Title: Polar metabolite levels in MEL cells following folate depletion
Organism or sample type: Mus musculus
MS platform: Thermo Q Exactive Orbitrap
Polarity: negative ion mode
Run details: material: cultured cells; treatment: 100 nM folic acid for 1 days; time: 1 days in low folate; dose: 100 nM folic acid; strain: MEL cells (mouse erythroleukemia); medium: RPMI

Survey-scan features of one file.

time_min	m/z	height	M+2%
6.46	145.015	1.4e6	-
6.48	89.025	6.5e7	-
6.48	226.997	4.7e6	-
6.48	148.044	1.2e6	-
6.50	142.999	2.7e6	-
6.55	90.028	2.2e6	-
6.58	155.002	1.2e6	-
6.65	89.025	5.4e7	-
6.67	94.981	1.5e6	-
6.72	90.028	1.4e6	-
6.74	128.036	2.0e6	-
6.77	119.035	9.2e5	-
6.79	141.017	9.3e5	-
6.89	177.041	1.1e6	-
6.94	89.025	1.9e7	-
7.05	142.999	1.5e6	-
7.09	141.017	1.4e6	-
7.13	119.035	1.0e6	-
7.13	201.026	9.1e5	-
7.17	145.015	6.6e5	-
7.21	128.036	3.3e7	1
7.21	320.063	3.8e6	-
7.21	302.053	1.9e6	-
7.21	338.074	7.6e5	-
7.21	279.063	6.3e5	-
7.24	146.046	5.4e6	-
7.24	116.072	1.7e6	-
7.24	350.110	1.3e6	-
7.24	309.074	1.2e6	-
7.24	203.068	1.1e6	-
7.24	192.034	9.9e5	-
7.24	155.010	9.0e5	-
7.24	203.020	6.4e5	-
7.28	254.016	1.5e7	2
7.28	89.025	4.4e6	-
7.28	236.005	3.2e6	2
7.28	122.086	2.6e6	-
7.28	157.026	1.2e6	-
7.28	102.020	5.5e5	-
7.32	349.054	6.3e5	-
7.36	120.070	8.2e5	-
7.36	130.023	8.1e5	-
7.40	99.009	1.4e6	-
7.40	85.030	9.5e5	-
7.40	173.057	5.8e5	-
7.43	130.015	5.9e5	-
7.47	114.056	3.1e7	-
7.47	191.020	2.1e7	1
7.47	120.070	1.6e6	-
7.47	391.034	1.0e6	-
7.55	94.981	6.4e6	-
7.66	180.067	6.6e6	-
7.66	159.030	6.0e5	-
7.70	190.094	3.8e6	-
7.82	105.020	1.6e6	-
7.82	99.009	1.1e6	-
7.82	117.020	7.8e5	-
7.82	135.945	5.6e5	-
7.85	100.986	1.4e6	-
7.85	347.027	1.2e6	-
7.85	87.009	9.2e5	-
7.85	85.030	9.1e5	-
7.85	130.023	8.1e5	-
7.85	166.055	7.2e5	-
7.89	130.015	7.4e5	-
7.93	135.030	8.3e5	-
7.97	403.557	2.2e6	-
7.97	254.698	1.2e6	-
7.97	808.125	8.6e5	10
8.20	87.009	8.4e5	-
8.28	383.048	3.1e6	-
8.28	287.053	2.6e6	2
8.28	99.009	1.4e6	-
8.28	100.986	1.4e6	-
8.32	87.009	8.6e5	-
8.36	94.981	7.5e6	-
8.39	111.009	2.2e6	-
8.39	381.032	6.7e5	-
8.39	401.059	5.4e5	-
8.43	245.044	2.0e7	2
8.43	211.002	2.8e6	-
8.47	165.041	1.1e7	-
8.47	163.025	2.5e6	-
8.47	309.064	1.8e6	-
8.47	307.049	6.8e5	-
8.47	334.047	6.6e5	-
8.47	353.054	6.0e5	-
8.47	365.054	5.6e5	-
8.51	135.030	4.1e7	1
8.51	279.054	7.1e6	1
8.51	335.044	2.3e6	-
8.51	278.057	1.7e6	-
8.55	327.058	5.1e6	2
8.55	270.946	1.3e6	-
8.55	272.944	1.2e6	-
8.55	199.002	9.9e5	-
8.55	197.808	7.2e5	-
8.59	173.010	2.0e7	-
8.59	111.009	4.0e6	-
8.62	115.004	8.7e5	-
